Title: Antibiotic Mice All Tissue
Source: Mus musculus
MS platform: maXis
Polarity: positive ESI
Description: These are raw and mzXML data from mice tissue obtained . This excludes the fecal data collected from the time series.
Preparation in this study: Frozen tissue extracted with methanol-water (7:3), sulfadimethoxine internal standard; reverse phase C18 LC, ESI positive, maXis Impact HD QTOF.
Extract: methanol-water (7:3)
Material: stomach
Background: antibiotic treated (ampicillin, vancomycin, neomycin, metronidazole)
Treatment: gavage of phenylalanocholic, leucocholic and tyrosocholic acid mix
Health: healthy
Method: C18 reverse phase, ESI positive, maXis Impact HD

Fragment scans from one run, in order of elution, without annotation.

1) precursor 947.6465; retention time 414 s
mz	Relative intensity
480.3443	1000
481.3477	429
482.3552	133
104.1067	39
483.3592	26
464.3130	18
240.1006	14
184.0727	10

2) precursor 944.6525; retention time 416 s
mz	Relative intensity
480.3437	1000
481.3480	291
464.3135	137
482.3565	103
104.1059	40
483.3593	30
240.0988	22
465.3196	16
510.3501	14
184.0730	13
446.2990	12
310.3072	12
292.3010	11

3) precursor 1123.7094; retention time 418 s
mz	Relative intensity
480.3434	1000
481.3443	234
482.3598	125
644.3774	89
522.3558	75
645.3713	41
104.1044	36
560.3296	29
502.3136	29
523.3398	25
544.3331	24
483.3684	23
608.3323	22
646.4011	22

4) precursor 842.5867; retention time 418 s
mz	Relative intensity
544.3375	1000
485.2638	341
545.3405	316
104.1060	313
502.3206	84
486.2652	49
518.3174	48
443.2479	44
184.0734	41
522.3518	29
480.3436	27
481.3425	25
546.3082	22
487.2741	22

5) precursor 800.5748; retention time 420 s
mz	Relative intensity
502.3281	1000
443.2554	423
503.3309	262
504.3391	194
444.2586	126
505.3481	71
184.0697	69
104.1051	65
507.2712	52
446.2695	43
445.2718	40
510.3438	36
505.2994	33
459.2321	32

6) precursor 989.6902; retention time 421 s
mz	Relative intensity
480.3454	1000
510.3539	691
481.3484	258
989.6968	247
508.3752	222
511.3570	205
184.0718	146
104.1052	135
482.3537	118
548.3733	110
509.3773	83
549.3748	80
496.3441	50
464.3145	46

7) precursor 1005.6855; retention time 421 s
mz	Relative intensity
510.3564	1000
496.3390	749
508.3792	325
1005.6837	317
104.1057	304
511.3548	222
497.3460	209
480.3488	202
481.3501	125
184.0734	122
522.3455	104
509.3768	95
548.3739	76
1003.7347	57

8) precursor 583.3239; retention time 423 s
mz	Relative intensity
155.0104	1000
341.3047	370
98.9853	193
342.3064	125
109.0994	94
156.0128	77
267.2678	64
184.0748	53
83.0875	38
317.0687	36
557.1982	35
422.2654	33
249.2581	32
581.3300	30

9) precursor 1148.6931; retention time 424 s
mz	Relative intensity
548.3690	1000
549.3755	344
548.3015	158
623.3132	110
104.1070	88
549.3156	74
510.3562	73
507.3525	57
624.3055	36
545.3210	35
341.2969	35
101.0725	34
544.3292	33
550.3661	33

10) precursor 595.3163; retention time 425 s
mz	Relative intensity
201.0699	1000
184.0721	376
168.0411	328
224.0679	288
464.3115	234
155.0779	126
202.0667	124
104.1051	109
111.0912	83
172.0964	64
341.3043	61
114.0378	58
94.0675	51
104.0532	46

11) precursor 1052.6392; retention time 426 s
mz	Relative intensity
452.3133	1000
453.3136	249
341.3008	176
452.2573	64
342.3034	50
155.0097	48
434.3001	44
454.3187	41
298.3107	36
565.3057	24
454.2884	24
280.3029	23
421.2698	22
453.2651	22

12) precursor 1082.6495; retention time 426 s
mz	Relative intensity
341.3040	1000
482.3233	468
342.3066	177
483.3305	137
480.3474	56
598.3863	36
480.3073	27
343.3127	26
481.3475	19
484.3242	14
482.2497	14
481.3117	14
216.0659	12
464.3138	11

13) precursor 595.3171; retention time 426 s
mz	Relative intensity
184.0720	1000
201.0690	417
104.1077	311
464.3078	124
168.0421	54
185.0756	53
224.0687	51
341.3116	48
111.0908	40
155.0743	38
225.0659	37
349.2386	36
310.3273	35
132.0034	35

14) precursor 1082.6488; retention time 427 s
mz	Relative intensity
341.3046	1000
482.3243	376
342.3100	213
480.3424	68
483.3413	52
483.3163	41
481.3452	31
484.3335	26
216.0653	22
339.2842	19
480.2477	18
343.3102	16
198.0505	12
464.3085	11

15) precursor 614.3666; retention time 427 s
mz	Relative intensity
341.3040	1000
158.0806	580
140.0697	258
176.0933	258
342.3012	228
220.0345	196
122.0609	185
294.0768	138
560.3376	112
542.3189	103
155.0097	95
95.0528	48
285.2733	38
561.3505	32

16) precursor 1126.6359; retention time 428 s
mz	Relative intensity
526.3129	1000
341.3047	450
527.3162	294
508.3014	201
421.2702	142
342.3074	106
106.0491	87
509.3045	63
422.2755	50
528.3237	37
155.0097	34
260.0540	32
354.3038	27
510.3079	20

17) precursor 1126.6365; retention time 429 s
mz	Relative intensity
526.3136	1000
341.3035	580
508.3028	313
527.3164	286
421.2676	214
106.0492	141
342.3074	122
528.3146	63
422.2768	54
509.3066	54
260.0511	48
354.3006	36
242.0448	29
343.3075	23

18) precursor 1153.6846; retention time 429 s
mz	Relative intensity
628.3828	1000
544.3361	334
629.3867	256
592.3491	171
508.3091	126
341.3080	115
630.3892	115
548.2940	97
593.3729	94
610.3849	83
611.3749	78
526.3253	63
631.3899	63
206.0983	57

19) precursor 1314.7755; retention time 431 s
mz	Relative intensity
526.3118	1000
527.3173	365
1052.6248	264
1051.6288	263
480.3494	249
496.3398	189
508.2950	104
528.3281	86
1053.6073	74
536.3866	60
524.3702	53
548.2744	53
522.3572	50
523.3473	40

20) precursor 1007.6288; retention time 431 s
mz	Relative intensity
482.3232	1000
341.3047	362
483.3292	215
464.3177	153
342.3094	102
526.3159	67
421.2726	65
465.3159	65
480.3364	60
106.0489	29
508.2953	26
484.3279	24
216.0600	22
310.3114	21

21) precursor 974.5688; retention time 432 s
mz	Relative intensity
496.3388	1000
341.3048	186
497.3434	163
421.2830	126
104.1068	115
342.3060	107
526.3219	107
482.3176	81
504.3005	70
184.0688	59
498.3553	57
478.3343	52
496.2592	52
187.1134	43

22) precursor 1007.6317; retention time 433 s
mz	Relative intensity
482.3250	1000
341.3053	299
483.3280	267
464.3148	170
342.3090	60
526.3151	56
421.2716	49
465.3170	45
484.3316	42
508.3033	22
522.3555	20
310.3114	18
216.0633	16
524.3705	15

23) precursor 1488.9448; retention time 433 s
mz	Relative intensity
482.3253	1000
963.6418	841
964.6447	390
483.3282	339
1007.6290	307
1008.6412	199
965.6517	153
1488.9640	69
484.3329	66
526.3279	56
1009.6296	54
522.3640	46
966.6191	46
966.6790	39

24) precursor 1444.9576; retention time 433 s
mz	Relative intensity
963.6421	1000
482.3249	703
964.6461	420
483.3277	137
965.6464	108
482.2713	52
1444.9562	44
480.3378	33
966.6624	32
963.5138	23
484.3351	21
964.5415	20
464.3159	16
964.4711	14

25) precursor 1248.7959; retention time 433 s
mz	Relative intensity
482.3266	1000
483.3318	320
963.6617	142
1007.6392	104
526.3165	72
1008.6474	66
484.3326	57
341.3052	51
464.3087	49
964.6681	47
527.3160	45
524.2869	35
524.3694	33
496.3664	31

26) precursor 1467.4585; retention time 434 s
mz	Relative intensity
482.3240	1000
963.6459	802
964.6517	588
483.3266	310
965.6496	114
985.6234	103
524.3689	93
1008.6466	87
1007.6337	84
1444.9628	79
986.6281	53
963.4865	44
966.6463	41
341.2951	39

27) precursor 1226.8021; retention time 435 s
mz	Relative intensity
482.3259	1000
483.3278	340
963.6500	295
964.6517	104
482.2791	82
526.3175	75
1007.6370	64
484.3353	60
524.3665	59
341.3228	56
508.3117	53
628.3846	49
483.2646	40
527.3170	37

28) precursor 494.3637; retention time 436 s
mz	Relative intensity
184.0742	1000
104.1075	229
125.0006	115
181.0275	97
494.3669	88
240.0998	79
86.0958	40
185.0795	33
166.0628	22
313.2773	20
105.1101	20
478.3349	15
241.1000	11

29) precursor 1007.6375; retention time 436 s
mz	Relative intensity
482.3262	1000
524.3735	633
184.0743	554
341.3073	353
483.3283	268
525.3754	182
464.3166	161
526.3137	82
342.3168	53
480.3474	49
421.2725	38
465.3219	36
484.3359	34
216.0614	31

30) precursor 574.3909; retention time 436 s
mz	Relative intensity
184.0739	1000
104.1068	206
185.0797	110
258.1070	54
125.0039	50
86.0964	49
186.0758	42
155.0089	38
574.3887	27
98.9843	27
124.9235	25
166.0658	23
498.3144	23
241.9562	22

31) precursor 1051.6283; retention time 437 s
mz	Relative intensity
526.3184	1000
524.3755	758
341.3067	475
184.0752	427
508.3070	338
527.3225	263
525.3807	229
421.2750	192
342.3120	121
106.0518	102
528.3254	69
509.3088	66
260.0576	59
185.0798	40

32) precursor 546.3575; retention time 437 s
mz	Relative intensity
341.3072	1000
146.9826	915
184.0759	634
487.2868	556
461.2652	474
342.3109	274
477.2330	232
208.0009	201
104.1089	194
195.0018	183
443.2685	155
488.2902	128
343.3106	111
546.3590	110

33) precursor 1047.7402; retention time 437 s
mz	Relative intensity
524.3752	1000
526.3179	868
184.0742	593
341.3064	411
508.3078	290
421.2771	223
525.3827	223
527.3239	217
106.0522	128
342.3103	112
522.3609	90
354.3078	64
422.2824	59
509.3152	55

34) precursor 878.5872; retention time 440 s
mz	Relative intensity
341.3094	1000
526.3215	315
421.2774	271
342.3135	233
508.3101	166
106.0508	119
260.0579	94
155.0115	77
422.2845	67
527.3217	57
88.0398	53
173.0236	50
509.3162	50
267.2686	39

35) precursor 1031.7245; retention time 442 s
mz	Relative intensity
524.3822	1000
525.3851	259
184.0753	112
104.1112	77
526.3884	45
506.3694	37
546.3710	27
508.3472	23
527.4073	17
525.2643	14
490.2964	14
510.3494	14
528.3964	11
547.3687	11

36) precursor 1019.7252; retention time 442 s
mz	Relative intensity
524.3811	1000
496.3527	690
497.3540	281
1019.7316	233
525.3851	229
184.0764	189
104.1082	166
506.3747	47
498.3607	47
494.3727	44
546.3734	41
599.4487	39
526.3706	36
627.4921	36

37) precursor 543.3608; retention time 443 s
mz	Relative intensity
487.2927	1000
104.1094	563
488.2973	79
146.9860	61
341.3138	61
506.3740	29
507.3769	27
487.2043	21
86.0971	20
543.3619	16
443.2665	13
184.0802	12
240.1064	12
524.3853	12

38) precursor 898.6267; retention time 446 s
mz	Relative intensity
546.3625	1000
547.3644	260
487.2892	178
104.1082	139
548.3666	53
488.2920	46
466.3335	23
524.3851	20
544.3373	17
549.3646	14
86.0952	12
489.2906	11
525.3861	11

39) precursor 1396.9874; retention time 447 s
mz	Relative intensity
466.3332	1000
931.6623	542
932.6577	443
467.3400	291
933.6614	132
524.3737	114
468.3366	59
931.5677	52
932.5541	52
525.3954	39
394.2786	35
1011.7095	31
307.2915	29
933.6064	28

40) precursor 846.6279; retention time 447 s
mz	Relative intensity
546.3586	1000
547.3625	262
487.2855	222
104.1069	195
548.3719	67
488.2923	65
466.3308	55
547.3135	28
489.2946	25
488.2459	24
544.3408	22
355.3206	19
496.3605	15
445.2806	14

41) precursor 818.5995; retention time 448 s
mz	Relative intensity
466.3337	1000
467.3395	270
294.3195	241
448.3239	135
312.3271	114
518.3205	63
295.3153	50
198.0569	50
155.0127	41
313.3325	39
519.3329	38
142.0299	35
423.2793	34
104.1074	32

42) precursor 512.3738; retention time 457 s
mz	Relative intensity
104.1063	1000
341.3050	999
348.2425	990
184.0727	511
510.3915	463
311.1891	409
367.2160	337
348.7454	316
509.3795	298
342.3053	255
329.1968	219
385.2267	205
311.2591	182
155.0104	144

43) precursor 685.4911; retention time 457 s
mz	Relative intensity
352.2533	1000
353.2551	989
237.2210	700
385.1888	566
351.2498	528
354.2572	416
311.2572	410
383.1882	316
387.1860	255
329.2703	228
219.2128	197
386.1896	171
238.2249	124
357.2313	113

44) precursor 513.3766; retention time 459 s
mz	Relative intensity
341.3046	1000
104.1068	828
510.3893	689
184.0739	387
342.3116	306
511.3914	274
155.0104	166
105.1095	83
124.9983	67
343.3108	65
511.3493	63
120.0806	39
229.0454	36
338.3099	36

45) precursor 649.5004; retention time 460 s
mz	Relative intensity
321.2397	1000
322.2404	186
351.2508	104
352.2477	47
323.2444	26
322.1919	17
122.0643	15
319.6584	14
339.2576	13
337.2204	13
138.1367	12
248.0696	12
325.1648	12
311.2441	11

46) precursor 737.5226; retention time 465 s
mz	Relative intensity
378.2694	1000
379.2719	645
377.2661	491
263.2357	475
383.2434	471
384.2421	318
380.2740	214
409.2032	208
337.2720	205
386.2565	190
411.2053	181
245.2267	152
383.7462	121
387.2646	109

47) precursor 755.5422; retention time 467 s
mz	Relative intensity
401.2650	1000
402.2683	246
377.2646	129
403.2720	36
378.2673	23
184.0726	18

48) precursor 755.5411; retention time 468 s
mz	Relative intensity
401.2650	1000
377.2663	282
402.2693	219
378.2689	61
184.0739	43
403.2775	28
379.2715	12

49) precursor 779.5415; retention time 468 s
mz	Relative intensity
184.0732	1000
427.2806	743
377.2660	275
428.2891	258
313.2673	217
337.2765	173
183.0402	148
425.2763	107
182.0881	95
169.0260	84
184.0387	71
404.1994	71
338.2793	68
81.0688	61

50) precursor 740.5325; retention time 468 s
mz	Relative intensity
263.2362	1000
411.2026	767
337.2718	378
245.2267	303
413.1957	288
264.2409	255
409.2034	205
412.2019	204
306.2822	191
387.2687	169
410.2052	164
313.0970	134
335.1702	118
246.2285	117

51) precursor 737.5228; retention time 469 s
mz	Relative intensity
378.2680	1000
379.2709	815
263.2360	796
377.2633	489
411.2015	462
337.2705	329
245.2242	263
264.2400	261
409.2018	260
380.2755	237
413.1998	183
412.2098	140
383.2418	137
338.2770	109

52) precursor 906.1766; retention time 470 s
mz	Relative intensity
374.2564	1000
551.3966	642
551.8988	402
374.7601	377
552.3968	186
375.2635	97
375.7635	39
394.7701	32
376.2491	20
376.7605	20
554.3582	20
369.3353	18
375.2193	17
552.8925	16

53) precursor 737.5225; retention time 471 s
mz	Relative intensity
378.2691	1000
379.2707	895
263.2368	792
377.2659	530
411.2010	448
245.2254	340
337.2736	338
387.2652	267
409.1983	267
380.2746	237
413.2038	218
264.2375	199
383.2415	169
412.2072	164

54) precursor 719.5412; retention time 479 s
mz	Relative intensity
377.2640	1000
365.2650	358
378.2679	244
366.2689	87
379.2701	58
184.0731	55
375.2575	13
185.0745	11

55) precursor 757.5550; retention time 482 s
mz	Relative intensity
184.0725	1000
377.2629	323
403.2816	289
378.2738	118
404.2873	99
431.2496	84
402.2849	77
405.2900	62
401.2738	50
185.0804	41
363.1566	34
365.2371	34
377.2183	33
313.2259	31

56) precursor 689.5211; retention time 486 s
mz	Relative intensity
354.2699	1000
355.2724	785
359.2442	627
353.2650	568
359.7466	354
356.2730	344
479.2484	291
239.2380	260
360.2396	213
240.1323	154
184.0748	144
360.7449	128
313.2710	111
480.2611	103

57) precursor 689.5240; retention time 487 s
mz	Relative intensity
354.2681	1000
355.2765	659
353.2658	498
184.0727	494
356.2778	319
357.2680	97
377.2696	79
378.2706	77
359.2641	73
349.2542	73
241.1527	66
313.2852	63
361.2688	61
197.0204	58

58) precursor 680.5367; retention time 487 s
mz	Relative intensity
353.2650	1000
351.2299	228
354.2684	112
352.2327	55
349.2684	30
350.2696	11

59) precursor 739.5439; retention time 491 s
mz	Relative intensity
169.0260	1000
113.0005	273
409.2727	153
187.0355	142
306.2793	103
184.0707	72
411.2817	54
307.2793	43
221.2234	42
170.0253	32
297.2869	30
239.2380	30
313.2711	29
410.2788	19

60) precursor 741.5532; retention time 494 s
mz	Relative intensity
380.2857	1000
381.2880	917
379.2795	612
385.2587	468
386.2584	275
265.2542	184
413.2188	171
385.7634	169
382.2889	166
386.7563	118
339.2870	101
184.0726	87
415.2142	78
306.2796	70

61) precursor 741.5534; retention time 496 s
mz	Relative intensity
380.2835	1000
381.2878	850
379.2812	665
385.2592	471
382.2910	216
385.7604	194
386.2590	164
265.2489	110
413.2228	109
339.2882	78
184.0727	67
306.2810	66
415.2089	64
253.1360	53

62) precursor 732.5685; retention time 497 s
mz	Relative intensity
379.2808	1000
377.2655	189
380.2849	138
378.2688	40

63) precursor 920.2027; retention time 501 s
mz	Relative intensity
385.2610	1000
357.2993	549
413.2188	447
265.2525	411
563.4053	408
385.7597	360
339.2872	321
386.2614	319
563.9043	281
564.4109	241
411.2206	219
415.2094	170
414.2183	158
386.7561	129

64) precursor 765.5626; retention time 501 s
mz	Relative intensity
169.0257	1000
112.9987	260
184.0731	127
187.0384	112
409.2758	82
170.0285	62
411.2874	48
297.2756	36
109.1034	24
111.1182	24
186.0775	22
221.2288	21
188.0443	20
339.2870	20

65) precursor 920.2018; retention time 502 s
mz	Relative intensity
385.2608	1000
357.2997	867
265.2534	519
564.4062	510
413.2209	506
386.2623	491
563.4072	427
339.2885	366
385.7579	312
563.9054	302
411.2183	274
415.2159	230
340.2937	184
419.2125	181

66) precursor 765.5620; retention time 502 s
mz	Relative intensity
169.0255	1000
112.9999	323
184.0723	231
409.2701	162
187.0373	155
411.2858	81
297.2795	70
221.2261	59
239.2377	59
97.1017	46
410.2678	43
170.0258	38
380.2852	37
405.3013	37

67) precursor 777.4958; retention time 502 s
mz	Relative intensity
184.0732	1000
704.4680	142
339.2996	107
399.1793	77
400.1862	74
455.2195	60
440.2254	56
273.0528	56
330.1659	48
374.1903	46
185.0774	45
363.1688	44
349.1804	43
423.1890	42

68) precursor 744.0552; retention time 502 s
mz	Relative intensity
413.2153	1000
265.2508	476
339.2863	472
415.2157	345
414.2232	284
184.0708	276
306.2782	267
357.2989	209
247.2400	190
385.2588	158
340.2870	149
266.2564	123
411.2289	119
307.2826	114

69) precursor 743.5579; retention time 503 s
mz	Relative intensity
743.5557	1000
184.0721	757
306.2822	433
413.2146	389
339.2862	374
265.2521	311
415.2184	222
247.2446	150
135.1143	144
266.2575	129
121.0993	127
416.2125	125
411.2101	112
95.0824	111

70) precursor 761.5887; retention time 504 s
mz	Relative intensity
405.2964	1000
184.0735	781
379.2807	581
406.3003	275
169.0270	148
380.2816	144
185.0769	55
112.9981	54
404.2876	50
377.2599	47
457.2310	45
408.3058	39
407.3017	35
409.2794	28

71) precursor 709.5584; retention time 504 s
mz	Relative intensity
379.2813	1000
353.2660	323
380.2812	293
184.0715	229
351.2451	124
265.2506	116
135.1137	99
377.2714	98
247.2449	79
339.2870	71
185.0790	59
352.2589	52
186.0708	37
354.2680	37

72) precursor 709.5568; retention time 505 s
mz	Relative intensity
379.2821	1000
353.2647	384
184.0729	302
351.2509	249
380.2845	196
265.2510	89
354.2711	78
381.2802	74
185.0767	67
339.2832	51
377.2720	39
357.2978	34
245.2386	29
291.0183	27

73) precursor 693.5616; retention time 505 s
mz	Relative intensity
337.2704	1000
379.2832	609
338.2766	271
377.2701	132
380.2908	100
379.2315	52
184.0694	51
337.1692	41
135.1100	37
337.1273	35
361.2726	35
185.0746	33
190.0178	32
314.2385	29

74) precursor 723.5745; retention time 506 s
mz	Relative intensity
379.2842	1000
184.0736	377
367.2830	234
380.2846	234
368.2824	142
361.2747	108
542.4963	70
169.0296	59
364.2658	58
377.2570	58
161.1306	58
146.0016	55
185.0766	54
81.0711	51

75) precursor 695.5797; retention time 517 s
mz	Relative intensity
379.2817	1000
339.2844	936
377.2649	554
380.2811	260
337.2758	213
378.2712	190
381.2801	58
340.2830	51
119.0853	40
184.0705	38
193.0340	38
245.2286	35
365.2520	35
208.8923	30

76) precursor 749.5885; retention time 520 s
mz	Relative intensity
393.2977	1000
377.2673	690
379.2818	688
394.2991	308
378.2667	199
380.2845	166
184.0747	102
381.2924	48
395.3152	34
379.2197	22
340.3039	20
339.2961	19
437.3314	19
396.3112	17

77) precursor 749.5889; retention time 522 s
mz	Relative intensity
393.2963	1000
377.2656	539
379.2820	480
394.2997	167
378.2704	151
380.2829	130
184.0742	83
395.3044	33
381.2887	23
185.0807	11
121.1034	11

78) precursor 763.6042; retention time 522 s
mz	Relative intensity
393.2981	1000
184.0733	953
394.3005	294
185.0812	49
481.3467	31
395.3111	28
339.2969	24
186.0742	20
133.0880	19
457.2297	19
284.2999	19
433.2733	19
377.2658	18
458.2357	17

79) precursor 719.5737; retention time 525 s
mz	Relative intensity
184.0734	1000
365.3011	364
363.2759	129
377.2740	118
717.5539	79
185.0750	73
379.2635	70
366.2979	69
438.2927	66
113.0616	51
184.0303	50
578.5341	49
439.3008	48
369.2418	44

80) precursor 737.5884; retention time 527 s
mz	Relative intensity
381.2960	1000
379.2816	772
377.2652	269
380.2850	202
382.3008	144
378.2683	86
184.0759	19
383.3060	13

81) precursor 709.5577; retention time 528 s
mz	Relative intensity
353.2667	1000
381.2984	522
351.2497	335
379.2804	269
377.2705	158
184.0750	116
354.2688	75
382.3011	66
380.2928	59
352.2473	51
185.0778	46
378.2675	28
349.2653	24
379.2266	22

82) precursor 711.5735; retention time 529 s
mz	Relative intensity
353.2657	1000
381.2985	493
354.2714	294
351.2470	217
382.3095	158
379.2853	156
184.0736	94
380.2860	94
352.2531	67
383.3113	42
355.2666	36
377.2693	24
381.2244	24
379.2374	23

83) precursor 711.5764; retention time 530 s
mz	Relative intensity
353.2667	1000
379.2814	481
381.2935	272
354.2725	266
380.2836	107
184.0693	99
351.2465	87
355.2730	74
352.2406	61
383.3026	54
378.2636	53
377.2670	48
382.3035	44
265.2595	38

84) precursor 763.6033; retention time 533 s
mz	Relative intensity
184.0729	1000
379.2802	678
407.3188	546
377.2646	267
380.2868	188
381.2954	119
408.3123	114
378.2683	105
406.3224	79
480.3413	79
409.3183	59
457.2354	51
409.2716	50
185.0461	41

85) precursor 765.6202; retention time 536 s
mz	Relative intensity
184.0734	1000
381.2955	447
407.3128	293
382.2989	114
185.0769	81
406.3302	68
457.2298	68
383.3055	62
406.2996	57
408.3021	50
438.2892	49
126.0228	47
297.0656	46
121.1071	41

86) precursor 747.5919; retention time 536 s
mz	Relative intensity
184.0724	1000
385.2337	276
386.2393	146
744.5418	98
267.2651	97
389.2527	86
147.1059	81
340.7740	80
385.3096	79
97.0994	71
359.2066	71
381.3026	68
745.5842	68
185.0765	64

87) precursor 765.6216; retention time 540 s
mz	Relative intensity
407.3090	1000
184.0732	785
379.2809	227
381.2959	210
378.2692	208
408.3217	181
377.2643	143
380.2837	135
382.2916	102
185.0777	94
385.2342	77
409.3171	67
123.1149	60
183.0362	60

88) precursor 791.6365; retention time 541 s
mz	Relative intensity
407.3113	1000
184.0720	947
408.3166	243
409.3224	96
338.2835	42
459.2468	40
457.2261	39
653.5560	39
185.0757	37
337.2756	36
216.0630	32
169.9852	30
178.9093	29
298.2570	28

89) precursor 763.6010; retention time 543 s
mz	Relative intensity
184.0727	1000
457.2321	132
480.3487	115
407.2987	101
408.3126	83
185.0749	77
377.2644	77
86.1001	60
379.2843	54
381.2944	43
380.2726	40
142.0321	39
377.1520	37
731.5092	34

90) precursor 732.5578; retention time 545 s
mz	Relative intensity
184.0751	1000
377.2628	329
379.2802	167
185.0797	119
184.0358	49
276.8643	48
535.4739	45
569.4982	45
474.3076	44
155.0131	42
251.1291	39
279.2645	39

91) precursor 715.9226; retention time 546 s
mz	Relative intensity
184.0739	1000
204.0862	119
138.0554	118
438.2937	91
264.2755	77
463.3165	71
126.0518	68
377.2560	67
265.1758	66
304.2555	65
577.4113	65
520.5381	64
284.8219	56
254.7525	53
